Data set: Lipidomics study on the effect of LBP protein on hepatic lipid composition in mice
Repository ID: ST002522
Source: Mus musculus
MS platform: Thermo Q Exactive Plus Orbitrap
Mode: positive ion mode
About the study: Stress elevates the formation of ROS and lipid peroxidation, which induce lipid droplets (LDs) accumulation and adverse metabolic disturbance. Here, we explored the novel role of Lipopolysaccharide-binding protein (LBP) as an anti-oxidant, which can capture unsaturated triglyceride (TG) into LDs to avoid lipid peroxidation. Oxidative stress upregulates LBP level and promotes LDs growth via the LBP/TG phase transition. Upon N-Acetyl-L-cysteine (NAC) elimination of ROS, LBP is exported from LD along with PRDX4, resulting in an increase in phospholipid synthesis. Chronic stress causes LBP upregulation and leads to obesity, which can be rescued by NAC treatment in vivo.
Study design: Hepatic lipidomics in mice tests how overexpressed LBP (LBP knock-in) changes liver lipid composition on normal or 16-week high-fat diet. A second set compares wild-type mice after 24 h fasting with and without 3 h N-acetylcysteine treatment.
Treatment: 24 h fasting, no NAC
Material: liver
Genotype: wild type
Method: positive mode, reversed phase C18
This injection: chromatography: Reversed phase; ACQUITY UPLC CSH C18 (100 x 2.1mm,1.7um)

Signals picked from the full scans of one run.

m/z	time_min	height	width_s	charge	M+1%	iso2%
620.597	13.18	4.9e5	5	-	-	-
956.789	13.20	1.6e6	14	1	63	33
697.573	13.20	1.3e6	7	-	-	-
708.512	13.20	5.9e5	27	1	42	-
692.618	13.22	3.9e6	8	1	42	11
1205.778	13.22	4.8e5	15	-	-	-
692.666	13.24	8.0e6	8	-	-	-
693.688	13.24	7.3e6	6	1	49	-
721.717	13.24	5.9e6	6	1	59	-
870.693	13.24	4.2e6	8	1	52	14
706.681	13.24	3.6e6	8	1	56	14
648.330	13.24	9.9e5	9	-	-	-
786.636	13.24	7.8e5	5	-	-	-
738.597	13.24	7.3e5	6	-	-	-
600.607	13.24	6.5e5	6	-	-	-
279.231	13.24	5.0e5	53	-	-	-
686.584	13.26	6.1e6	8	1	46	18
612.608	13.26	5.4e6	6	1	47	10
773.653	13.26	1.7e6	6	1	50	-
930.843	13.26	4.8e5	26	-	-	-
893.719	13.26	4.8e5	8	-	-	-
654.638	13.28	3.5e6	6	1	41	-
282.278	13.28	1.2e6	13	1	20	-
802.631	13.31	1.1e6	6	-	-	-
976.763	13.31	8.6e5	9	-	-	-
978.773	13.31	5.5e5	11	-	-	-
586.591	13.33	4.2e6	6	1	40	-
695.701	13.33	4.1e6	6	1	45	14
660.568	13.33	3.4e6	6	1	57	-
264.268	13.33	3.3e6	10	1	26	-
712.581	13.33	7.6e5	6	-	-	-
217.107	13.33	5.4e5	71	-	-	-
884.731	13.33	5.2e5	6	-	-	-
666.650	13.35	4.9e6	8	1	24	-
667.671	13.35	2.6e6	6	1	61	-
680.665	13.35	2.3e6	8	1	52	-
912.763	13.35	1.6e6	16	-	-	-
852.646	13.35	1.2e6	4	1	58	-
940.793	13.35	1.1e6	14	1	77	-
780.668	13.35	7.5e5	4	-	-	-
808.698	13.35	6.6e5	5	-	-	-
656.632	13.35	6.1e5	5	-	-	-
877.726	13.35	6.0e5	33	-	-	-
1282.174	13.35	5.3e5	5	-	-	-
794.685	13.37	7.6e6	6	1	44	15
674.643	13.37	9.8e5	5	-	-	-
1456.282	13.37	9.2e5	5	1	103	-
834.678	13.39	1.1e7	5	1	47	14
696.627	13.39	1.1e6	6	1	68	-
850.651	13.39	7.7e5	4	-	-	-
857.752	13.39	7.3e5	4	-	-	-
806.684	13.39	5.6e5	4	-	-	-
818.717	13.41	4.4e6	7	1	26	6
934.277	13.41	1.6e6	5	1	56	68
933.268	13.41	1.4e6	5	-	-	-
947.284	13.41	6.2e5	5	-	-	-
948.284	13.41	6.2e5	7	1	66	43
839.696	13.43	8.4e5	7	1	54	-
1030.783	13.43	4.9e5	9	1	84	-
626.590	13.46	1.4e6	5	1	35	-
988.761	13.46	1.0e6	7	1	50	-
693.669	13.46	7.3e5	7	-	-	-
917.718	13.48	1.3e6	16	1	51	24
939.779	13.48	5.0e5	14	-	-	-
861.737	13.52	7.4e5	9	1	82	-
692.620	13.52	4.9e5	5	-	-	-
708.613	13.55	2.2e6	6	1	47	-
851.696	13.55	2.0e6	6	1	53	-
828.645	13.55	7.0e5	4	-	-	-
713.569	13.55	5.9e5	8	-	-	-
302.305	13.55	5.6e5	27	-	-	-
954.772	13.55	5.0e5	20	-	-	-
369.351	13.55	4.9e5	13	-	-	-
270.211	13.57	2.3e6	8	-	-	-
391.283	13.57	1.2e6	10	-	-	-
268.942	13.57	1.2e6	6	-	-	-
685.573	13.57	7.2e5	6	-	-	-
654.603	13.57	6.9e5	8	-	-	-
617.511	13.57	5.8e5	12	-	-	-
739.583	13.57	5.3e5	10	-	-	-
201.163	13.59	1.0e7	8	1	20	-
525.466	13.59	1.0e7	8	1	36	8
227.179	13.59	5.2e6	8	1	19	-
659.558	13.59	4.4e6	5	1	41	-
793.684	13.59	3.4e6	8	1	72	-
270.222	13.59	3.3e6	6	-	-	-
214.171	13.59	2.6e6	8	-	-	-
734.628	13.59	1.6e6	8	1	51	25
241.195	13.59	1.4e6	8	-	-	-
615.496	13.59	1.1e6	12	1	39	-
267.211	13.59	9.8e5	8	-	-	-
523.450	13.59	9.5e5	9	-	-	-
254.203	13.59	9.4e5	8	-	-	-
569.455	13.59	9.4e5	8	1	54	-
639.495	13.59	9.2e5	12	1	47	-
215.179	13.59	8.2e5	6	-	-	-
524.456	13.59	7.7e5	9	-	-	-
200.151	13.59	7.4e5	9	-	-	-
907.772	13.59	5.9e5	12	-	-	-
537.445	13.59	5.3e5	5	-	-	-
885.736	13.59	5.2e5	9	-	-	-
672.625	13.61	6.4e6	6	1	47	10
301.227	13.61	1.5e6	9	-	-	-
641.511	13.61	1.4e6	10	1	42	-
896.768	13.61	9.0e5	24	-	-	-
643.527	13.61	8.9e5	10	1	53	-
881.756	13.61	8.4e5	16	1	63	-
210.133	13.61	8.1e5	9	-	-	-
849.772	13.61	7.0e5	25	-	-	-
297.242	13.61	6.0e5	21	-	-	-
880.746	13.61	5.9e5	10	-	-	-
878.734	13.61	5.1e5	24	-	-	-
764.521	13.63	2.2e6	13	-	-	-
740.521	13.63	1.6e6	8	-	-	-
766.537	13.63	1.1e6	9	1	34	-
804.681	13.63	8.0e5	9	1	47	96
920.769	13.63	7.9e5	6	1	45	-
627.534	13.63	7.7e5	24	-	-	-
883.768	13.63	6.4e5	17	1	47	-
734.568	13.63	6.1e5	12	-	-	-
880.822	13.63	5.8e5	23	-	-	-
760.644	13.65	4.2e6	5	1	56	17
768.552	13.65	3.7e6	8	1	50	-
694.597	13.65	2.3e6	5	1	47	-
872.768	13.65	2.1e6	23	-	-	-
792.552	13.65	1.7e6	8	1	43	-
787.603	13.65	1.4e6	9	-	-	-
788.673	13.65	1.3e6	9	1	32	-
1028.787	13.65	1.2e6	9	1	65	71
813.684	13.65	1.2e6	17	1	63	-
811.603	13.65	1.1e6	11	-	-	-
766.605	13.65	8.1e5	5	-	-	-
744.553	13.65	7.4e5	9	-	-	-
577.518	13.65	7.2e5	13	-	-	-
700.624	13.65	7.2e5	5	-	-	-
601.518	13.65	6.2e5	23	-	-	-
1054.804	13.65	6.2e5	6	1	72	-
936.764	13.65	6.2e5	16	-	-	-
603.533	13.65	5.7e5	10	-	-	-
837.545	13.65	5.3e5	16	1	35	-
904.590	13.65	4.8e5	13	-	-	-
658.610	13.67	1.1e7	6	1	48	10
618.618	13.67	9.6e6	6	1	41	11
910.749	13.67	1.8e6	13	1	70	-
915.702	13.67	1.5e6	7	1	44	-
737.748	13.67	1.4e6	7	-	-	-
723.732	13.67	1.1e6	7	1	57	-
960.765	13.67	1.0e6	8	1	73	-
674.584	13.67	9.0e5	6	-	-	-
722.628	13.67	8.2e5	7	-	-	-
965.718	13.67	8.2e5	7	1	61	-
699.552	13.67	8.1e5	6	-	-	-
813.546	13.67	6.2e5	24	-	-	-
897.773	13.67	5.2e5	24	-	-	-
851.787	13.67	5.1e5	23	1	50	-
624.628	13.69	8.6e6	6	1	46	10
646.610	13.69	2.3e6	6	1	43	-
938.779	13.69	1.0e6	8	-	-	-
720.612	13.69	8.8e5	7	1	54	-
536.575	13.69	8.4e5	4	-	-	-
880.705	13.69	8.0e5	7	1	37	-
865.686	13.69	5.4e5	8	1	42	-
1047.809	13.69	5.1e5	6	1	57	-
891.702	13.74	9.4e5	11	1	63	-
807.537	13.74	6.8e5	7	1	67	-
918.721	13.74	6.4e5	12	-	-	-
887.750	13.74	5.6e5	11	-	-	-
789.610	13.74	5.3e5	6	1	68	-
832.700	13.74	4.8e5	12	-	-	-
662.644	13.76	8.6e6	5	1	48	13
684.626	13.76	4.2e6	7	1	51	11
644.633	13.76	3.1e6	7	1	54	10
835.600	13.76	1.3e6	7	1	48	-
763.764	13.76	8.8e5	5	-	-	-
749.748	13.76	7.6e5	7	1	50	-
668.654	13.79	5.6e6	7	1	50	12
784.643	13.79	1.7e6	5	1	57	-
690.636	13.79	1.3e6	5	1	40	-
812.678	13.79	7.0e5	5	-	-	-
810.659	13.81	6.6e5	12	-	-	-
723.733	13.83	9.9e6	7	1	54	16
1272.248	13.83	5.2e6	5	1	98	-
680.666	13.83	4.6e6	7	1	24	-
709.717	13.83	3.4e6	7	1	53	12
674.584	13.83	3.4e6	7	1	49	15
694.681	13.83	2.8e6	7	1	48	16
681.686	13.83	2.2e6	7	1	46	-
600.607	13.83	2.0e6	7	1	41	-
960.762	13.83	1.5e6	7	1	71	-
264.268	13.83	1.0e6	5	-	-	-
637.693	13.83	8.0e5	5	-	-	-
726.597	13.83	7.9e5	7	-	-	-
1176.855	13.83	5.1e5	5	1	70	-
966.723	13.83	5.1e5	7	-	-	-
932.787	13.86	2.4e6	19	1	59	27
909.714	13.86	2.3e6	17	1	55	27
906.768	13.86	9.1e5	14	-	-	-
988.793	13.86	7.1e5	7	1	99	-
659.546	13.86	5.0e5	24	-	-	-
826.712	13.88	8.8e5	10	1	65	-
925.686	13.88	6.7e5	17	1	65	30
301.226	13.88	4.8e5	7	-	-	-
935.728	13.90	1.6e6	18	1	65	21
958.803	13.90	1.4e6	18	1	66	-
951.701	13.90	6.5e5	19	1	59	29
1002.781	13.92	5.8e5	7	1	65	-
846.693	13.95	1.4e6	9	1	54	-
724.643	13.95	6.5e5	7	-	-	-
482.953	13.97	6.3e6	7	2	61	-
964.898	13.97	2.5e6	7	1	72	21
696.612	13.97	1.2e6	7	1	58	-
1283.178	13.97	8.4e5	7	1	86	40
884.731	13.97	6.2e5	8	1	67	-
941.718	13.97	5.3e5	21	1	71	-
607.565	13.99	5.0e6	5	1	41	11
930.773	13.99	2.7e6	18	1	72	-
904.757	13.99	2.3e6	20	1	71	-
722.628	13.99	1.5e6	5	1	47	-
936.764	13.99	1.4e6	7	1	70	-
715.543	13.99	1.4e6	8	1	36	-
879.742	13.99	1.3e6	12	1	61	-
836.675	13.99	1.1e6	12	1	63	-
964.794	13.99	1.1e6	9	-	-	-
652.659	13.99	1.1e6	7	-	-	-
872.710	13.99	7.2e5	8	1	53	-
1006.782	13.99	5.9e5	7	-	-	-
750.659	13.99	5.4e5	8	1	40	-
627.535	13.99	5.2e5	11	1	38	-
934.747	13.99	4.8e5	8	-	-	-
642.603	14.01	7.9e6	7	1	43	8
1272.125	14.01	7.7e6	7	1	85	39
663.532	14.01	5.1e6	7	1	42	13
786.659	14.01	4.6e6	7	1	60	-
341.304	14.01	2.4e6	8	1	20	-
815.698	14.01	2.1e6	12	-	-	-
814.690	14.01	1.9e6	9	-	-	-
694.634	14.01	1.5e6	7	1	51	-
812.676	14.01	1.4e6	18	-	-	-
813.682	14.01	1.4e6	19	-	-	-
791.615	14.01	1.3e6	9	1	58	13
962.779	14.01	8.2e5	9	1	73	-
843.730	14.03	3.3e6	7	1	59	17
888.762	14.03	2.9e6	12	1	56	-
699.589	14.03	1.4e6	7	1	48	-
853.726	14.03	1.0e6	11	1	69	-
988.738	14.03	6.6e5	6	1	56	-
862.745	14.03	5.7e5	9	1	55	-
893.718	14.06	2.4e6	12	1	62	-
916.792	14.06	2.1e6	18	1	61	-
668.618	14.06	9.7e5	11	1	46	-
860.731	14.06	7.1e5	8	1	54	-
832.700	14.06	6.3e5	7	1	46	-
919.734	14.08	1.9e6	14	1	61	17
673.574	14.08	1.8e6	11	-	-	-
862.690	14.08	1.8e6	10	1	56	-
942.808	14.08	1.7e6	14	1	52	-
867.646	14.08	8.6e5	8	1	77	-
912.706	14.08	5.8e5	12	1	64	-
980.276	14.10	1.1e7	7	1	95	89
1008.292	14.10	3.8e6	7	1	82	62
1007.288	14.10	3.4e6	7	-	-	-
1021.303	14.10	1.7e6	7	1	97	105
810.659	14.15	8.3e5	7	1	61	-
633.637	14.17	4.1e6	6	1	43	-
738.617	14.17	1.2e6	6	1	58	-
808.701	14.17	5.1e5	6	1	61	28
638.644	14.20	2.4e6	7	1	45	9
608.634	14.20	1.1e6	7	1	37	-
720.649	14.20	8.7e5	7	1	51	-
660.626	14.20	6.4e5	6	1	56	-
817.631	14.20	5.4e5	18	1	56	-
725.604	14.20	5.1e5	7	1	63	-
828.648	14.22	1.4e6	6	1	59	-
833.604	14.22	5.9e5	7	-	-	-
970.840	14.22	5.8e5	23	1	60	-
676.660	14.24	1.4e6	7	1	51	-
933.691	14.24	1.3e6	6	1	63	29
982.843	14.24	9.7e5	7	1	65	29
953.790	14.24	9.6e5	6	-	-	-
954.790	14.24	9.4e5	6	1	44	-
698.642	14.24	7.1e5	6	1	50	-
912.763	14.27	4.4e6	10	1	63	-
940.793	14.27	4.0e6	8	1	68	-
917.718	14.27	3.9e6	7	1	60	-
939.777	14.27	1.4e6	11	-	-	-
996.857	14.27	1.3e6	11	1	75	-
968.823	14.27	4.8e5	15	1	55	-
910.748	14.29	9.5e5	11	1	64	-
694.634	14.29	5.9e5	6	-	-	-
688.599	14.31	3.0e6	8	1	44	13
904.829	14.31	1.7e6	55	-	-	-
840.706	14.31	7.8e5	26	-	-	-
718.612	14.31	7.0e5	7	-	-	-
966.806	14.31	5.9e5	16	1	66	-
860.731	14.31	5.1e5	10	-	-	-
788.610	14.31	4.9e5	8	-	-	-
812.650	14.34	6.6e6	5	1	74	19
694.681	14.34	5.4e6	8	-	-	-
695.701	14.34	5.0e6	8	1	61	13
723.732	14.34	4.7e6	8	1	56	14
708.696	14.34	3.8e6	8	1	43	9
614.623	14.34	3.0e6	5	1	41	-
264.268	14.34	1.8e6	5	-	-	-
903.818	14.34	1.7e6	103	-	-	-
926.814	14.34	1.0e6	19	1	60	-
740.612	14.34	8.8e5	8	-	-	-
1014.751	14.34	7.3e5	5	1	60	-
888.704	14.38	2.4e6	20	1	62	-
736.643	14.40	3.4e6	7	1	58	16
764.674	14.40	2.5e6	6	1	43	-
741.599	14.40	9.5e5	6	1	48	-
893.661	14.40	6.0e5	12	1	62	-
820.736	14.40	5.4e5	10	-	-	-
942.749	14.43	1.4e6	7	1	53	-
839.696	14.43	1.2e6	12	-	-	-
919.675	14.43	8.5e5	8	1	58	-
958.746	14.43	5.1e5	8	-	-	-
791.693	14.45	9.1e5	8	1	30	-
767.615	14.45	8.3e5	7	1	68	-
843.645	14.45	8.1e5	8	-	-	-
869.661	14.47	1.4e6	5	1	53	-
911.728	14.47	1.1e6	9	-	-	-
893.738	14.47	1.1e6	7	-	-	-
934.801	14.47	1.1e6	7	1	58	-
969.692	14.47	6.5e5	4	1	67	-
992.765	14.47	6.3e5	11	1	80	-
960.820	14.47	6.2e5	4	-	-	-
885.636	14.47	6.1e5	5	-	-	-
948.799	14.47	5.3e5	13	1	73	-
964.736	14.49	1.8e6	7	1	77	27
933.791	14.49	1.1e6	16	-	-	-
960.761	14.49	7.7e5	5	1	72	-
906.774	14.52	2.2e6	12	1	63	28
793.630	14.52	1.5e6	11	-	-	-
862.690	14.52	1.2e6	9	-	-	-
764.522	14.52	1.1e6	36	-	-	-
801.681	14.52	6.1e5	14	-	-	-
788.675	14.54	1.1e7	10	1	56	-
833.582	14.54	1.1e7	9	1	64	24
855.681	14.54	9.8e6	6	1	64	22
203.166	14.54	6.8e6	6	2	18	-
203.411	14.54	6.8e6	6	-	-	-
713.549	14.54	6.7e6	6	1	56	16
535.377	14.54	6.6e6	5	1	39	-
467.315	14.54	6.5e6	6	1	27	-
645.487	14.54	6.2e6	6	1	50	14
603.440	14.54	5.9e6	6	1	47	-
577.423	14.54	5.2e6	6	1	35	-
399.252	14.54	4.4e6	6	1	26	-
868.715	14.54	4.3e6	6	1	54	15
455.315	14.54	4.1e6	6	1	29	-
591.439	14.54	4.0e6	6	1	23	-
203.417	14.54	4.0e6	6	-	-	-
523.377	14.54	3.9e6	6	1	30	-
509.361	14.54	3.9e6	6	1	48	-
671.503	14.54	3.7e6	6	1	37	-
373.236	14.54	3.3e6	5	-	-	-
659.503	14.54	3.2e6	6	1	52	-
882.730	14.54	3.1e6	6	1	68	25
936.762	14.54	2.9e6	9	1	69	-
896.745	14.54	2.4e6	5	1	67	-
237.111	14.54	2.4e6	5	-	-	-
777.617	14.54	2.1e6	5	1	62	-
387.252	14.54	2.0e6	6	1	28	-
763.599	14.54	1.9e6	6	-	-	-
507.345	14.54	1.9e6	6	-	-	-
331.189	14.54	1.9e6	6	-	-	-
575.408	14.54	1.8e6	6	-	-	-
699.532	14.54	1.7e6	5	-	-	-
739.563	14.54	1.6e6	6	1	63	-
481.330	14.54	1.6e6	6	-	-	-
263.127	14.54	1.5e6	6	-	-	-
251.127	14.54	1.5e6	6	-	-	-
685.519	14.54	1.5e6	5	-	-	-
1612.225	14.54	1.5e6	6	1	140	78
259.241	14.54	1.3e6	6	-	-	-
700.536	14.54	1.3e6	6	-	-	-
521.362	14.54	1.2e6	5	-	-	-
477.444	14.54	1.2e6	6	-	-	-
727.563	14.54	1.2e6	6	1	66	-
319.189	14.54	1.1e6	6	-	-	-
439.283	14.54	1.1e6	5	-	-	-
341.319	14.54	1.1e6	5	-	-	-
545.507	14.54	1.1e6	6	-	-	-
413.267	14.54	9.8e5	6	-	-	-
273.257	14.54	9.8e5	6	-	-	-
271.241	14.54	9.8e5	5	-	-	-
427.283	14.54	9.1e5	8	-	-	-
217.194	14.54	8.8e5	8	-	-	-
563.408	14.54	8.8e5	6	-	-	-
589.424	14.54	8.7e5	5	-	-	-
546.509	14.54	8.3e5	6	-	-	-
395.366	14.54	8.3e5	6	-	-	-
231.210	14.54	8.0e5	8	-	-	-
495.345	14.54	7.3e5	9	-	-	-
204.404	14.54	6.4e5	8	-	-	-
367.335	14.54	6.2e5	9	-	-	-
204.399	14.54	6.2e5	6	-	-	-
903.730	14.54	6.1e5	14	-	-	-
441.299	14.56	4.3e6	6	1	27	-
